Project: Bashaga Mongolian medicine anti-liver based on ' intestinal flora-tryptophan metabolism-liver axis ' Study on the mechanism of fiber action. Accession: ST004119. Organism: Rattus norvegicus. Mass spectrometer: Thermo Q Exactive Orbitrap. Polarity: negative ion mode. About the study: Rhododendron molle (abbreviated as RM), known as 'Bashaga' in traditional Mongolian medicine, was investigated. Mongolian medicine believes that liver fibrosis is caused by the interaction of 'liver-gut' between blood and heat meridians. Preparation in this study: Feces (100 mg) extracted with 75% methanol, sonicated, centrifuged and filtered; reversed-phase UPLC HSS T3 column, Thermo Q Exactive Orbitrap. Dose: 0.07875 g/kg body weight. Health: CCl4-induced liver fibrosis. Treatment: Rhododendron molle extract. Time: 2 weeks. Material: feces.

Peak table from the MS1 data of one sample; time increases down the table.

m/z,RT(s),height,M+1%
462.299,512,4.8e5,28
416.143,512,4.8e5,25
432.137,512,2.1e5,-
482.146,512,2.0e5,35
465.156,512,1.9e5,-
426.171,512,1.8e5,-
462.079,512,1.7e5,-
607.330,512,1.5e5,42
426.102,512,1.5e5,-
497.093,512,1.4e5,25
449.127,512,1.2e5,-
442.166,512,1.0e5,-
445.174,512,1.0e5,-
179.841,512,8.6e4,-
395.173,512,8.4e4,-
543.099,512,8.1e4,-
438.171,512,8.0e4,-
177.844,512,7.9e4,-
649.411,512,7.5e4,-
398.291,512,6.9e4,-
401.163,512,6.2e4,-
481.260,512,6.0e4,-
387.139,512,6.0e4,-
565.080,512,5.6e4,-
533.143,512,5.3e4,-
451.124,512,4.2e4,-
294.216,512,3.9e4,-
361.188,512,3.9e4,-
492.377,512,3.7e4,-
451.343,514,2.7e5,33
473.327,514,2.5e5,34
267.143,514,2.2e5,-
474.358,514,2.0e5,-
461.364,514,1.9e5,-
390.265,514,1.1e5,-
491.374,514,6.5e4,-
514.338,514,6.2e4,-
495.369,514,5.4e4,-
321.243,514,4.6e4,-
268.779,514,3.0e4,-
444.311,516,4.3e5,31
410.327,516,3.6e5,-
284.223,516,3.5e5,-
470.312,516,3.0e5,31
285.243,516,2.1e5,-
532.182,516,2.0e5,-
483.312,516,1.9e5,-
512.371,516,1.8e5,-
513.289,516,1.3e5,27
277.144,516,1.3e5,-
535.268,516,7.3e4,-
709.401,516,6.3e4,-
345.243,516,5.4e4,-
247.892,516,4.8e4,-
190.014,516,3.5e4,-
567.203,516,3.4e4,-
443.293,518,1.5e5,-
398.327,518,1.5e5,-
411.348,518,9.0e4,39
796.537,518,4.6e4,-
353.200,518,4.3e4,-
521.384,518,3.6e4,-
483.273,518,3.4e4,-
157.011,518,3.0e4,-
598.299,518,3.0e4,-
246.886,518,2.7e4,-
401.269,520,2.1e5,-
533.258,520,5.6e4,-
535.309,520,4.9e4,-
411.881,520,4.6e4,-
479.283,520,3.5e4,-
225.897,520,3.4e4,-
112.998,520,3.1e4,-
165.894,520,3.0e4,-
460.351,520,3.0e4,-
604.195,522,3.5e5,38
568.218,522,3.0e5,-
570.214,522,1.9e5,-
625.468,522,1.8e5,33
554.345,522,1.4e5,-
445.295,522,4.4e4,-
231.943,522,4.1e4,-
275.906,522,3.5e4,-
159.886,522,3.2e4,-
525.380,522,3.1e4,-
564.333,525,2.9e5,42
441.301,525,5.6e4,-
390.273,525,3.1e4,-
458.299,525,2.7e4,-
116.024,525,2.7e4,-
159.859,525,2.6e4,-
243.196,527,3.9e5,-
173.925,527,1.6e5,-
505.354,527,1.2e5,35
430.299,527,8.6e4,-
226.909,527,6.0e4,-
119.906,527,6.0e4,-
217.865,527,5.8e4,-
415.317,527,5.1e4,-
487.306,527,4.5e4,-
406.304,527,4.2e4,-
431.281,527,4.1e4,-
197.962,527,3.2e4,-
455.242,529,1.1e5,-
148.918,529,6.3e4,-
305.176,529,5.5e4,-
456.069,529,4.4e4,-
647.450,529,3.1e4,-
622.408,529,2.9e4,-
116.920,531,5.2e5,-
450.268,531,4.2e5,-
445.257,531,3.7e5,-
295.228,531,3.4e5,20
462.247,531,3.1e5,-
440.265,531,3.0e5,-
525.320,531,2.2e5,41
502.135,531,2.0e5,-
395.153,531,1.9e5,28
507.317,531,1.8e5,-
424.156,531,1.5e5,-
443.293,531,1.0e5,-
517.360,531,8.9e4,-
414.127,531,8.7e4,-
482.359,531,7.8e4,-
608.461,531,4.0e4,-
458.067,531,3.8e4,-
215.001,531,3.7e4,-
543.334,531,3.3e4,-
346.239,533,2.0e5,-
470.312,533,1.8e5,-
471.380,533,1.6e5,25
463.343,533,1.0e5,-
497.291,533,9.5e4,-
384.161,533,9.3e4,-
163.896,533,9.1e4,-
467.240,533,9.0e4,-
438.367,533,5.3e4,-
627.482,533,5.3e4,-
500.371,533,4.5e4,-
524.310,533,3.7e4,-
356.130,533,3.3e4,-
327.127,533,3.2e4,-
410.177,533,3.1e4,-
267.928,533,3.0e4,-
471.348,535,5.4e5,28
431.316,535,5.4e5,30
312.254,535,2.0e5,-
554.318,535,1.5e5,-
389.270,535,1.4e5,-
343.231,535,1.2e5,-
459.273,535,9.7e4,-
129.935,535,9.4e4,-
667.421,535,8.9e4,-
495.278,535,6.3e4,-
407.280,535,5.9e4,-
462.367,535,5.4e4,-
529.352,535,4.5e4,-
383.189,535,4.5e4,-
123.008,535,4.0e4,-
605.313,535,4.0e4,-
469.295,535,3.9e4,-
174.863,535,3.3e4,-
260.916,535,3.1e4,-
467.298,535,2.6e4,-
433.296,538,3.3e5,-
480.309,538,1.8e5,-
355.158,538,1.0e5,-
450.299,538,8.5e4,-
116.931,538,6.3e4,-
491.322,538,6.1e4,-
338.859,538,4.1e4,-
328.904,538,3.6e4,-
328.052,538,3.2e4,-
228.904,538,2.7e4,-
446.327,540,4.4e5,-
404.280,540,3.4e5,25
318.069,540,2.8e5,-
476.278,540,1.5e5,-
146.922,540,1.3e5,-
234.820,540,8.6e4,-
371.244,540,6.9e4,-
537.289,540,6.3e4,-
533.385,540,6.2e4,-
194.924,540,5.8e4,-
326.903,540,5.3e4,-
310.239,540,5.3e4,-
374.132,540,4.9e4,-
315.254,540,4.8e4,-
229.916,540,4.3e4,-
145.930,540,2.8e4,-
265.951,540,2.6e4,-
488.374,542,2.9e5,-
522.358,542,2.1e5,-
469.332,542,7.3e4,-
325.199,542,7.1e4,-
553.316,542,6.9e4,-
323.259,542,6.2e4,-
394.891,542,5.9e4,-
447.348,542,5.3e4,-
519.054,542,4.3e4,-
